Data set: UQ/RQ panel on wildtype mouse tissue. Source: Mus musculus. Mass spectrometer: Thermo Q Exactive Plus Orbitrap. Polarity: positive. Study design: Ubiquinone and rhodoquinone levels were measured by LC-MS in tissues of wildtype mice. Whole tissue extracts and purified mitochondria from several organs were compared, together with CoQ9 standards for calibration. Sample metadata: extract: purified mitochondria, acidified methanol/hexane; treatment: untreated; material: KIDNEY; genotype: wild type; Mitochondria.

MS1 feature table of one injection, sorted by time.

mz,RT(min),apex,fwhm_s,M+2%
720.541,4.79,4.7e4,4,-
855.671,4.80,1.7e5,2,69
725.500,4.80,1.6e5,2,-
934.751,4.80,1.5e5,2,-
801.628,4.80,1.4e5,7,53
846.649,4.80,1.4e5,10,-
749.538,4.80,1.4e5,6,-
623.991,4.80,1.4e5,3,-
923.729,4.80,1.3e5,5,-
652.546,4.80,1.3e5,4,-
775.597,4.80,1.3e5,5,-
690.521,4.80,1.1e5,3,-
719.549,4.80,1.1e5,5,-
631.584,4.80,1.1e5,4,-
776.614,4.80,1.0e5,2,-
901.712,4.80,1.0e5,5,-
934.262,4.80,9.2e4,4,-
664.582,4.80,8.8e4,2,-
650.011,4.80,8.5e4,4,-
785.657,4.80,8.2e4,10,-
731.601,4.80,8.1e4,7,-
947.278,4.80,8.0e4,4,-
921.255,4.80,7.5e4,2,-
872.671,4.80,7.2e4,4,-
823.619,4.80,7.2e4,6,-
610.983,4.80,7.2e4,3,-
623.492,4.80,7.1e4,4,-
908.252,4.80,6.9e4,4,-
677.464,4.80,5.9e4,4,-
874.656,4.80,4.9e4,13,-
838.621,4.80,4.8e4,4,-
714.619,4.80,4.3e4,4,-
701.613,4.80,4.1e4,2,-
692.652,4.80,4.0e4,18,-
915.719,4.81,1.9e5,9,-
942.740,4.81,1.8e5,9,31
811.617,4.81,1.8e5,7,-
739.507,4.81,1.8e5,8,29
608.505,4.81,1.7e5,5,-
863.639,4.81,1.3e5,3,-
925.725,4.81,1.2e5,10,-
831.652,4.81,1.2e5,4,-
953.742,4.81,1.1e5,16,93
919.681,4.81,1.1e5,9,-
668.831,4.81,9.0e4,3,-
687.577,4.81,8.7e4,10,-
840.663,4.81,7.6e4,5,-
950.702,4.81,7.3e4,9,-
824.632,4.81,6.7e4,4,-
850.260,4.81,5.5e4,20,-
991.714,4.81,5.0e4,6,-
993.734,4.81,4.3e4,8,-
610.592,4.82,1.6e5,5,-
805.574,4.82,1.0e5,2,-
859.653,4.82,9.8e4,8,-
884.720,4.82,9.0e4,3,-
668.358,4.82,8.8e4,4,-
917.697,4.82,8.8e4,7,-
702.536,4.82,8.0e4,12,-
928.746,4.82,7.3e4,7,-
952.732,4.82,6.4e4,17,-
902.704,4.82,6.0e4,2,-
962.799,4.82,4.5e4,9,-
852.262,4.82,4.0e4,19,-
772.524,4.82,3.8e4,4,-
748.536,4.83,1.1e5,7,-
672.621,4.83,1.0e5,9,-
614.573,4.83,9.3e4,6,-
929.727,4.83,9.2e4,4,-
860.664,4.83,9.2e4,4,-
726.568,4.83,8.5e4,4,-
601.562,4.83,7.8e4,6,-
807.596,4.83,6.6e4,5,-
675.067,4.83,5.3e4,3,-
646.389,4.83,4.8e4,3,-
694.613,4.83,4.5e4,2,-
646.837,4.83,3.9e4,6,-
949.696,4.84,1.3e5,9,-
869.708,4.84,1.1e5,4,-
748.544,4.84,1.0e5,5,-
842.672,4.84,8.8e4,9,-
651.551,4.84,8.3e4,6,-
738.627,4.85,6.7e4,6,-
660.489,4.85,6.4e4,3,-
973.739,4.85,5.8e4,4,-
638.610,4.85,5.5e4,6,-
704.641,4.86,8.3e4,4,-
963.247,4.86,7.9e4,3,-
964.252,4.86,7.7e4,3,63
739.626,4.86,5.5e4,7,-
730.656,4.86,5.1e4,4,-
856.702,4.86,4.3e4,4,-
892.640,4.87,1.8e5,5,-
640.627,4.87,1.8e5,7,-
764.642,4.87,1.7e5,4,20
939.735,4.87,1.7e5,13,-
785.556,4.87,1.0e5,2,-
723.507,4.87,9.7e4,7,-
869.247,4.87,8.5e4,4,-
843.681,4.87,7.9e4,9,-
662.614,4.87,7.6e4,9,-
712.618,4.87,5.8e4,6,-
664.616,4.87,4.7e4,7,-
701.542,4.87,4.2e4,4,-
714.500,4.87,4.2e4,6,-
713.491,4.87,4.2e4,4,-
934.726,4.88,9.0e4,9,-
666.473,4.88,8.4e4,9,-
726.446,4.88,7.9e4,11,-
955.726,4.88,6.5e4,4,-
871.228,4.88,5.2e4,3,-
906.695,4.88,5.2e4,2,-
767.659,4.88,5.0e4,5,-
922.765,4.88,4.3e4,4,-
774.256,4.89,1.0e5,4,-
965.727,4.89,1.0e5,10,-
776.242,4.89,1.0e5,6,33
762.575,4.89,8.7e4,8,-
775.256,4.89,8.6e4,4,-
713.622,4.89,8.6e4,12,-
634.456,4.89,7.4e4,16,-
620.437,4.89,7.1e4,19,-
975.740,4.89,5.7e4,6,-
698.609,4.89,5.4e4,6,-
611.531,4.89,4.7e4,5,-
885.198,4.89,4.4e4,3,-
624.614,4.89,3.8e4,7,-
885.699,4.90,1.0e5,3,-
959.738,4.90,8.9e4,12,-
789.646,4.90,7.6e4,15,-
822.608,4.90,7.5e4,6,-
830.682,4.90,6.9e4,6,-
608.514,4.90,6.3e4,4,-
854.603,4.92,1.3e5,4,-
730.246,4.92,1.2e5,3,50
607.527,4.93,1.4e5,5,-
963.707,4.93,6.7e4,6,-
749.549,4.94,5.0e4,7,-
665.570,4.95,7.8e4,5,-
877.679,4.95,4.5e4,9,-
876.660,4.95,4.2e4,12,-
925.724,4.96,1.2e5,7,-
921.747,4.96,9.1e4,7,-
808.578,4.96,5.6e4,31,-
900.694,4.96,5.4e4,7,-
729.628,4.96,4.5e4,7,-
718.659,4.96,4.3e4,3,-
778.668,4.96,4.1e4,4,-
810.617,4.97,1.6e5,9,-
682.605,4.97,1.5e5,5,-
672.594,4.97,7.2e4,5,-
858.706,4.97,6.9e4,16,-
802.584,4.97,6.6e4,2,-
675.497,4.97,6.0e4,4,-
715.638,4.97,5.4e4,4,-
718.549,4.97,4.9e4,5,-
688.517,4.97,4.7e4,7,-
984.761,4.97,4.0e4,8,-
809.617,4.98,1.8e5,7,-
839.667,4.98,1.5e5,7,-
738.499,4.98,1.4e5,10,-
857.684,4.98,1.3e5,5,-
837.651,4.98,1.3e5,7,-
899.729,4.98,1.0e5,18,-
866.687,4.98,9.8e4,5,-
759.609,4.98,8.1e4,4,-
881.643,4.98,7.7e4,5,-
871.718,4.98,7.6e4,9,-
610.452,4.98,7.2e4,4,-
609.920,4.98,6.2e4,4,-
766.528,4.98,5.9e4,10,-
961.730,4.98,5.8e4,6,-
632.574,4.98,5.3e4,9,-
709.383,4.98,5.3e4,4,-
774.588,4.98,5.2e4,7,-
748.549,4.98,5.0e4,6,-
966.720,4.98,4.6e4,6,-
704.516,4.98,4.4e4,5,-
610.920,4.98,4.1e4,3,-
752.640,4.98,3.9e4,6,-
826.634,4.99,1.6e5,6,-
827.630,4.99,1.4e5,3,-
884.712,4.99,1.3e5,18,-
887.676,4.99,1.2e5,19,-
611.023,4.99,9.2e4,4,-
928.722,4.99,8.7e4,18,-
612.018,4.99,8.0e4,2,-
843.703,4.99,7.1e4,6,-
906.667,4.99,6.9e4,5,-
932.683,4.99,5.8e4,31,-
930.740,4.99,5.4e4,10,-
856.706,4.99,5.1e4,4,-
755.653,4.99,4.8e4,8,-
727.623,4.99,4.7e4,10,-
988.714,4.99,4.4e4,7,-
972.743,4.99,4.2e4,4,-
969.765,5.00,1.8e5,7,-
736.538,5.00,1.1e5,9,-
645.544,5.00,1.1e5,2,-
905.677,5.00,1.0e5,10,-
